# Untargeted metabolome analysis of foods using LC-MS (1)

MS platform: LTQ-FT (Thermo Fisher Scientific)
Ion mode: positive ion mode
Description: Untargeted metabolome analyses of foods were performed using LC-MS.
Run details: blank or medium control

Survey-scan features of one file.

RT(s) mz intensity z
2878 198.185 4.0e3 -
2878 424.956 3.3e3 -
2880 482.099 3.1e3 -
2886 789.224 5.8e3 -
2891 789.236 5.6e3 -
2891 552.472 4.8e3 -
2891 1348.911 4.3e3 -
2897 610.564 4.6e3 -
2897 690.600 4.1e3 -
2900 424.981 3.8e3 -
2906 789.218 6.2e3 -
2906 552.453 5.9e3 -
2906 424.967 5.0e3 -
2906 394.611 4.8e3 -
2906 460.379 3.6e3 -
2906 502.229 3.3e3 -
2908 516.971 5.3e3 -
2911 519.210 5.9e3 -
2915 249.206 4.6e3 -
2915 1272.388 3.0e3 -
2919 552.461 4.8e3 -
2919 481.132 4.0e3 -
2920 394.621 4.0e3 -
2920 460.384 3.1e3 -
2929 789.209 5.8e3 -
2929 266.232 4.1e3 -
2929 920.738 3.5e3 -
2931 424.971 4.3e3 -
2931 394.617 3.6e3 -
2935 1388.833 2.9e3 -
2937 424.958 3.7e3 -
2937 394.604 3.3e3 -
2944 1459.241 3.5e3 -
2949 1381.061 5.2e3 -
2949 789.197 4.7e3 -
2949 424.965 3.5e3 -
2951 266.232 3.1e3 -
2953 249.206 4.0e3 -
2960 249.206 3.1e3 -
2965 789.255 5.4e3 -
2965 552.485 5.1e3 -
2965 460.403 3.2e3 -
2969 266.232 3.2e3 -
2972 392.287 5.1e3 -
2972 424.976 4.2e3 -
2972 1381.115 3.8e3 -
2972 249.206 3.6e3 -
2974 552.463 4.9e3 -
2978 789.233 5.4e3 -
2978 394.621 4.1e3 -
2978 460.389 3.1e3 -
2981 266.232 3.2e3 -
2987 613.841 6.8e3 -
2987 920.751 2.9e3 -
2992 789.201 5.4e3 -
2992 552.448 4.6e3 -
2992 424.964 4.2e3 -
2992 394.610 4.2e3 -
2994 249.206 3.8e3 -
2997 394.615 3.5e3 -
2997 424.970 3.4e3 -
2999 266.232 3.3e3 -
3001 552.463 4.4e3 -
3010 249.206 3.9e3 -
3019 690.567 6.5e3 -
3019 392.287 5.5e3 -
3019 789.216 4.6e3 -
3022 1129.402 3.1e3 -
3029 249.206 4.5e3 -
3033 552.475 4.7e3 -
3033 394.630 4.2e3 -
3033 424.981 4.0e3 -
3033 460.401 3.2e3 -
3033 266.232 3.0e3 -
3035 920.769 3.1e3 -
3040 424.966 3.6e3 -
3042 266.232 2.9e3 -
3044 552.465 4.4e3 -
3046 424.974 4.0e3 -
3046 460.390 3.2e3 -
3049 690.591 3.8e3 -
3055 394.624 4.0e3 -
3055 920.757 2.9e3 -
3060 552.471 3.9e3 -
3064 789.216 5.5e3 -
3067 789.201 5.8e3 -
3067 552.449 4.8e3 -
3067 394.608 4.1e3 -
3069 460.382 3.2e3 -
3071 163.133 4.0e3 -
3071 163.132 3.6e3 -
3071 845.073 3.4e3 -
3071 613.689 3.4e3 -
3071 518.461 3.0e3 -
3078 1337.923 2.9e3 -
3080 424.966 4.7e3 -
3080 394.613 3.8e3 -
3083 552.431 4.1e3 -
3085 613.815 5.0e3 -
3092 424.972 3.8e3 -
3092 266.232 3.7e3 -
3093 690.576 5.8e3 -
3093 552.463 4.5e3 -
3093 394.622 3.2e3 -
3093 460.388 2.9e3 -
3095 613.865 6.6e3 -
3095 789.249 5.3e3 -
3095 424.988 3.5e3 -
3095 394.632 3.5e3 -
3095 460.402 2.9e3 -
3102 392.287 5.4e3 -
3111 789.234 5.1e3 -
3111 249.206 4.1e3 -
3111 394.627 4.0e3 -
3111 424.982 4.0e3 -
3111 460.396 3.2e3 -
3113 613.854 6.8e3 -
3113 552.473 4.8e3 -
3116 613.846 6.3e3 -
3116 424.975 3.3e3 -
3118 394.616 3.7e3 -
3120 1381.103 3.9e3 -
3121 613.839 6.3e3 -
3121 552.455 4.0e3 -
3125 690.585 6.7e3 -
3125 613.856 6.5e3 -
3125 424.981 3.5e3 -
3130 613.875 6.6e3 -
3132 690.601 6.5e3 -
3132 789.254 4.5e3 -
3132 424.992 3.0e3 -
3134 613.866 5.3e3 -
3134 249.206 3.5e3 -
3134 1381.133 3.3e3 -
3134 552.483 3.3e3 -
3134 394.635 3.1e3 -
3141 789.225 5.1e3 -
3141 552.464 4.0e3 -
3141 394.620 3.6e3 -
3150 394.622 3.8e3 -
3150 266.232 3.0e3 -
3155 613.859 6.3e3 -
3158 424.976 3.8e3 -
3160 789.221 5.3e3 -
3160 424.970 3.4e3 -
3160 1381.101 3.4e3 -
3160 394.617 3.3e3 -
3162 613.841 6.7e3 -
3162 552.461 4.3e3 -
3164 690.558 6.5e3 -
3164 552.453 4.1e3 -
3164 424.964 3.7e3 -
3167 613.858 6.5e3 -
3169 224.186 3.8e3 -
3169 424.992 3.4e3 -
3173 552.467 4.8e3 -
3173 266.232 3.6e3 -
3173 460.395 3.1e3 -
3174 552.485 4.8e3 -
3174 1381.144 4.1e3 -
3174 394.631 4.0e3 -
3176 789.250 5.5e3 -
3180 613.876 5.6e3 -
3180 789.266 4.8e3 -
3186 552.475 4.9e3 -
3188 789.234 5.2e3 -
3188 249.206 4.0e3 -
3188 502.244 2.9e3 -
3190 394.623 3.6e3 -
3199 552.490 4.3e3 -
3199 424.994 3.7e3 -
3201 789.263 5.1e3 -
3203 613.867 5.2e3 -
3210 613.824 4.4e3 -
3211 1381.124 3.5e3 -
3215 613.836 5.3e3 -
3215 552.458 3.4e3 -
3217 690.558 3.5e3 -
3218 424.980 3.9e3 -
3218 266.232 3.4e3 -
3222 690.566 5.3e3 -
3222 613.839 4.8e3 -
3222 789.215 4.1e3 -
3225 613.850 6.6e3 -
3229 424.994 3.4e3 -
3231 502.251 2.9e3 -
3234 789.243 5.1e3 -
3234 552.476 4.2e3 -
3238 690.569 6.1e3 -
3238 613.842 5.8e3 -
3238 552.461 3.8e3 -
3238 424.974 3.0e3 -
3247 690.599 5.5e3 -
3247 613.866 5.3e3 -
3248 392.287 5.4e3 -
3252 789.234 5.1e3 -
3252 424.982 3.5e3 -
3256 552.471 4.3e3 -
3256 198.185 3.5e3 -
3257 325.210 3.3e3 -
3259 552.480 4.8e3 -
3259 424.986 4.0e3 -
3259 460.401 3.1e3 -
3261 613.836 6.8e3 -
3261 690.562 6.2e3 -
3261 552.455 4.2e3 -
3261 424.968 3.5e3 -
3261 502.232 2.9e3 -
3268 789.259 2.9e3 -
3269 266.232 3.7e3 -
3269 325.210 2.9e3 -
3274 394.624 3.0e3 -
3278 613.846 5.1e3 -
3278 1381.114 3.5e3 -
3282 1104.909 3.5e3 -
3294 613.885 5.9e3 -
3303 325.210 3.0e3 -
3310 502.279 2.9e3 -
3313 552.484 3.7e3 -
3313 424.990 3.6e3 -
3313 394.635 3.3e3 -
3317 1381.157 3.3e3 -
3317 325.210 2.9e3 -
3320 552.490 4.1e3 -
3320 424.997 3.9e3 -
3320 460.409 3.0e3 -
3322 789.240 5.0e3 -
3322 424.984 4.1e3 -
3322 249.206 3.7e3 -
3324 690.576 6.0e3 -
3324 424.976 3.3e3 -
3325 394.639 3.8e3 -
3327 613.847 6.4e3 -
3327 552.464 4.0e3 -
3327 394.621 3.0e3 -
3334 789.249 5.1e3 -
3334 394.631 4.6e3 -
3334 552.481 4.4e3 -
3338 690.613 6.7e3 -
3338 613.876 6.5e3 -
3338 394.643 3.6e3 -
3340 392.287 4.5e3 -
3340 789.266 4.4e3 -
3342 613.885 5.5e3 -
3345 690.584 5.7e3 -
3345 613.854 5.7e3 -
3345 552.473 3.5e3 -
3347 376.232 2.9e3 -
3350 613.826 6.5e3 -
3350 789.198 5.1e3 -
3352 325.210 3.0e3 -
3356 613.836 5.8e3 -
3358 690.571 6.0e3 -
3358 249.206 4.0e3 -
3363 394.606 3.1e3 -
3365 392.287 4.6e3 -
3368 394.613 3.8e3 -
3368 376.232 3.2e3 -
3370 613.832 6.8e3 -
3370 690.558 6.2e3 -
3370 789.206 4.9e3 -
3370 552.450 4.6e3 -
3370 424.966 3.6e3 -
3370 1381.064 3.3e3 -
3370 460.379 2.9e3 -
3372 613.818 3.3e3 -
3372 690.541 3.2e3 -
3373 199.988 3.7e3 -
3373 242.035 3.4e3 -
3373 227.983 3.0e3 -
3379 424.970 3.5e3 -
3381 290.196 2.9e3 -
3381 502.244 2.9e3 -
3382 552.467 4.7e3 -
3382 394.626 3.4e3 -
3382 460.391 2.9e3 -
3386 424.972 4.0e3 -
3387 552.477 4.2e3 -
3387 1381.132 3.6e3 -
3387 266.232 3.1e3 -
3387 424.986 2.9e3 -
3391 394.620 3.4e3 -
3391 1381.097 3.4e3 -
3392 378.248 3.1e3 -
3398 424.972 4.1e3 -
3398 290.196 3.1e3 -
3399 552.457 5.0e3 -
3399 789.213 4.8e3 -
3401 394.611 3.1e3 -
3406 789.217 5.5e3 -
3406 394.614 4.0e3 -
3406 502.234 3.1e3 -
3408 613.829 6.2e3 -
3408 424.964 3.2e3 -
3413 789.233 4.6e3 -
3413 394.627 3.4e3 -
3415 613.864 4.7e3 -
3416 227.983 6.3e3 -
3416 199.987 4.5e3 -
3418 690.551 6.2e3 -
3418 552.447 4.1e3 -
3420 613.818 5.3e3 -
3420 690.535 4.2e3 -
3420 789.190 4.0e3 -
3420 424.957 3.0e3 -
3421 394.619 3.5e3 -
3427 613.869 4.7e3 -
3427 789.252 3.8e3 -
3430 424.974 3.6e3 -
3434 424.984 3.2e3 -
3434 394.629 3.0e3 -
3436 690.584 5.9e3 -
3436 613.853 5.4e3 -
3436 789.235 4.3e3 -
3436 198.185 2.9e3 -
3438 392.287 5.5e3 -
3438 552.468 4.4e3 -
3438 394.622 3.8e3 -
3445 613.819 6.3e3 -
3445 424.958 3.8e3 -
3445 394.604 3.4e3 -
3445 460.367 3.0e3 -
3445 325.210 3.0e3 -
3447 690.549 6.5e3 -
3447 613.826 5.9e3 -
3447 789.195 5.1e3 -
3447 552.443 4.2e3 -
3447 394.610 3.3e3 -
3449 690.539 4.4e3 -
3451 266.232 2.9e3 -
3459 690.563 6.7e3 -
3459 613.840 6.5e3 -
3459 394.612 3.7e3 -
3461 198.185 3.2e3 -
3463 552.451 4.0e3 -
3463 325.210 3.1e3 -
3465 392.287 4.5e3 -
3465 690.588 4.2e3 -
3465 552.480 2.9e3 -
3476 789.232 3.7e3 -
3477 394.612 2.9e3 -
3484 613.824 6.6e3 -
3484 690.548 6.5e3 -
3484 552.444 4.2e3 -
3484 394.607 3.5e3 -
3484 424.965 3.1e3 -
3484 318.191 2.9e3 -
3486 613.831 6.2e3 -
3486 789.201 4.8e3 -
3486 198.185 3.0e3 -
3486 920.726 2.9e3 -
3492 424.976 3.2e3 -
3492 394.620 3.0e3 -
3492 325.210 2.9e3 -
3494 690.575 6.2e3 -
3494 613.850 5.6e3 -
3494 392.287 4.5e3 -
3494 552.463 3.5e3 -
3498 325.210 3.0e3 -
3500 690.566 6.6e3 -
3500 789.214 5.0e3 -
3500 552.456 4.4e3 -
3500 394.615 3.4e3 -
3500 1381.085 3.4e3 -
3504 378.248 3.8e3 1
3506 613.819 6.5e3 -
3506 690.543 6.4e3 -
3506 789.187 5.0e3 -
3506 552.443 4.0e3 -
3506 394.604 3.4e3 -
3506 424.956 3.3e3 -
3506 394.610 3.0e3 -
3508 249.206 4.1e3 -
3508 424.969 3.6e3 -
3516 266.232 3.0e3 -
3518 552.475 4.0e3 -
3518 394.629 3.1e3 -
3518 424.986 3.0e3 -
3521 690.577 6.8e3 -
3521 424.976 4.0e3 -
3521 394.622 3.7e3 -
3523 789.228 5.4e3 -
3525 613.868 5.0e3 -
3525 394.634 3.1e3 -
3527 552.469 4.4e3 -
3529 198.185 3.3e3 -
3529 392.227 3.0e3 -
3531 613.836 6.6e3 -
3531 378.248 4.8e3 -
3531 424.968 3.8e3 -
3539 613.857 6.7e3 -
3539 690.590 6.5e3 -
3539 789.244 4.5e3 -
3539 394.632 3.2e3 -
3541 613.847 6.0e3 -
3543 552.462 4.0e3 -
3545 690.550 6.6e3 -
3545 613.826 6.0e3 -
3545 552.446 4.3e3 -
3545 266.232 3.1e3 -
